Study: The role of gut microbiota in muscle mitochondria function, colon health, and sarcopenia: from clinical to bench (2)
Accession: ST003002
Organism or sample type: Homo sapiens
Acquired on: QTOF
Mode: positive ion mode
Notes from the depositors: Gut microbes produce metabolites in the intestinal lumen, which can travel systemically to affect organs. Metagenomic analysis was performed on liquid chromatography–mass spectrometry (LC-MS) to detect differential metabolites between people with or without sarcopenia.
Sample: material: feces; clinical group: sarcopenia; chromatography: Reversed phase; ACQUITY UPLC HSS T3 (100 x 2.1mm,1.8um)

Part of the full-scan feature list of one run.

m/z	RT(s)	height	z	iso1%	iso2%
327.904	41	3.1e3	-	-	-
112.896	41	2.0e3	-	-	-
360.954	41	1.8e3	-	-	-
285.893	41	1.6e3	-	-	-
376.929	41	1.2e4	1	13	25
278.952	41	9.8e3	1	16	22
139.915	41	3.2e3	-	-	-
392.906	41	2.1e3	-	-	-
199.084	41	1.7e3	-	-	-
316.920	42	6.7e3	1	5	18
223.024	42	3.5e3	-	-	-
218.942	42	2.5e3	-	-	-
474.905	42	2.5e3	-	-	-
136.940	42	5.1e4	1	1	11
332.894	42	3.7e4	1	4	21
234.917	42	2.6e4	1	3	16
430.870	42	3.8e3	-	-	-
512.873	42	3.7e3	-	-	-
414.896	42	3.2e3	-	-	-
610.849	42	3.1e3	-	-	-
572.881	42	2.1e3	1	27	47
528.847	43	1.0e4	1	7	32
626.824	43	9.0e3	1	9	38
296.066	44	4.0e3	-	-	-
234.917	47	2.7e3	-	-	-
332.893	47	3.3e3	-	-	-
431.962	48	2.4e3	-	-	-
236.009	48	4.2e4	1	4	9
203.087	48	2.8e4	1	5	4
193.998	48	2.5e3	-	-	-
235.202	49	2.9e3	-	-	-
220.034	49	2.4e3	-	-	-
170.057	49	1.9e3	-	-	-
268.231	49	1.8e3	-	-	-
104.108	49	2.4e5	1	4	-
198.053	49	2.6e4	1	5	7
182.079	49	5.5e3	1	7	-
247.201	49	3.5e3	-	-	-
381.079	49	3.2e3	-	-	-
182.058	49	2.5e3	-	-	-
160.097	50	1.3e5	1	5	-
114.092	50	1.9e4	1	5	-
179.147	50	1.3e4	1	8	-
116.071	50	1.8e3	-	-	-
96.081	50	1.7e3	-	-	-
160.134	50	1.5e5	1	4	-
165.132	50	1.4e5	1	4	-
72.081	50	1.7e4	1	4	-
118.086	50	1.7e4	1	4	-
155.082	50	1.1e4	1	8	-
146.117	50	9.6e3	1	7	-
144.102	50	7.2e3	-	-	-
145.134	50	5.8e3	-	-	-
132.102	50	4.3e3	-	-	-
141.066	50	3.2e3	-	-	-
137.071	50	3.1e3	-	-	-
139.050	50	2.9e3	-	-	-
209.128	50	2.8e3	-	-	-
290.134	50	2.4e3	-	-	-
101.060	50	2.3e3	-	-	-
95.061	50	2.2e3	-	-	-
162.112	50	2.2e3	-	-	-
70.065	50	2.0e3	-	-	-
176.128	51	1.8e4	1	7	-
86.097	51	1.1e4	-	-	-
299.160	51	7.9e3	1	15	-
260.124	51	7.0e3	1	9	-
230.186	51	6.2e3	1	12	-
176.092	51	2.7e3	-	-	-
246.108	51	2.2e3	-	-	-
174.113	51	1.7e3	1	20	-
210.113	51	1.2e4	1	11	-
180.102	51	5.8e3	-	-	-
269.149	51	2.9e3	-	-	-
204.134	51	2.9e3	-	-	-
146.165	53	7.3e3	1	7	-
203.087	53	6.3e3	-	-	-
274.068	53	1.7e3	-	-	-
239.026	53	4.0e4	1	14	15
161.012	53	1.0e4	1	15	15
90.006	53	6.7e3	-	-	-
129.013	53	4.4e3	-	-	-
121.501	53	2.2e3	-	-	-
381.037	53	1.9e3	1	35	41
397.014	53	1.6e3	-	-	-
255.004	54	5.9e4	1	4	5
176.989	54	3.5e4	-	-	-
188.176	54	7.4e3	1	10	-
156.149	54	3.6e3	-	-	-
82.494	54	2.6e3	-	-	-
258.994	54	2.0e3	-	-	-
104.108	55	1.2e5	-	-	-
202.191	55	1.8e3	-	-	-
209.128	56	4.4e3	1	12	-
137.002	56	4.4e3	-	-	-
90.483	56	3.7e3	-	-	-
213.123	56	2.5e3	-	-	-
246.181	56	1.9e3	-	-	-
101.004	57	3.3e3	-	-	-
84.081	57	3.3e3	-	-	-
257.977	57	2.4e3	-	-	-
102.091	57	2.2e3	-	-	-
152.071	57	2.1e3	-	-	-
143.118	57	1.7e3	-	-	-
169.097	57	1.7e3	-	-	-
165.131	57	1.5e4	1	6	-
72.081	57	9.1e3	1	5	-
161.129	57	2.3e3	-	-	-
160.097	58	6.9e3	1	7	-
100.076	58	2.5e3	-	-	-
174.123	58	2.0e3	-	-	-
140.071	58	3.5e3	-	-	-
216.207	58	2.0e3	-	-	-
170.081	58	1.6e3	-	-	-
97.995	59	1.2e4	-	-	-
132.102	59	4.4e3	-	-	-
101.060	59	2.8e3	-	-	-
125.071	59	2.4e3	-	-	-
105.982	59	1.7e3	-	-	-
162.112	59	1.6e3	-	-	-
79.022	60	4.3e5	1	1	3
160.134	60	1.7e5	1	5	-
251.975	60	8.6e3	1	7	4
122.072	60	7.4e3	-	-	-
265.111	60	7.0e3	1	15	-
192.962	60	4.0e3	-	-	-
58.988	60	3.4e3	-	-	-
63.999	60	3.0e3	-	-	-
144.102	60	2.5e3	-	-	-
144.048	60	2.0e3	-	-	-
146.117	60	4.4e3	1	7	-
179.147	61	3.9e4	1	5	-
70.065	61	2.8e3	-	-	-
117.055	61	1.7e3	-	-	-
86.097	62	1.0e5	1	3	-
145.134	62	1.8e4	1	8	-
155.082	62	6.7e3	1	6	-
149.107	62	3.0e3	-	-	-
128.107	62	2.5e3	-	-	-
171.149	62	2.8e3	-	-	-
114.092	62	2.3e3	-	-	-
137.071	62	2.2e3	-	-	-
176.128	64	1.1e4	1	10	-
139.050	64	9.7e3	1	6	-
299.160	64	5.0e3	1	13	-
157.134	65	2.6e3	-	-	-
230.186	66	1.8e4	1	9	-
210.113	66	2.6e4	1	8	-
125.107	67	2.9e3	-	-	-
124.039	67	1.4e4	-	-	-
180.102	67	1.2e4	1	10	-
182.081	67	1.1e4	1	9	-
204.134	67	8.7e3	1	10	6
269.149	67	6.9e3	1	14	-
165.131	67	5.8e3	1	7	-
150.058	67	5.6e3	-	-	-
136.076	67	4.6e3	-	-	-
188.128	67	3.6e3	-	-	-
136.062	67	2.8e3	-	-	-
195.112	67	2.2e3	-	-	-
227.139	67	2.1e3	-	-	-
309.180	67	2.1e3	-	-	-
133.032	67	1.9e3	-	-	-
219.134	67	1.8e3	-	-	-
245.185	67	1.7e3	-	-	-
212.092	67	1.7e3	-	-	-
104.053	67	1.6e3	-	-	-
254.088	68	9.3e3	1	10	-
224.091	68	4.2e3	-	-	-
137.045	68	4.2e3	-	-	-
286.128	68	3.7e3	1	20	-
165.054	68	3.5e3	-	-	-
290.134	68	2.9e3	1	15	-
200.102	68	2.2e3	-	-	-
256.118	68	2.0e3	-	-	-
282.120	68	1.8e3	-	-	-
313.175	68	1.7e3	-	-	-
272.123	68	1.6e3	-	-	-
260.124	68	8.0e3	1	10	18
220.119	68	4.7e3	1	13	-
69.070	68	3.5e3	-	-	-
116.071	69	3.7e3	-	-	-
251.975	70	3.1e3	1	10	-
192.962	70	1.9e3	-	-	-
153.035	70	2.1e4	1	7	-
125.040	70	8.9e3	1	7	-
239.139	70	5.9e3	1	13	-
97.045	70	3.6e3	-	-	-
170.061	70	3.5e3	-	-	-
234.170	71	8.5e3	1	10	-
159.150	71	4.0e4	1	7	-
198.160	71	3.5e3	-	-	-
142.123	71	2.9e3	-	-	-
86.097	72	1.8e5	1	3	-
132.102	72	1.4e5	1	3	-
214.119	72	1.2e4	1	8	4
230.070	72	4.0e3	-	-	-
233.149	72	2.3e3	-	-	-
244.129	73	2.4e3	1	12	-
213.123	73	2.3e3	-	-	-
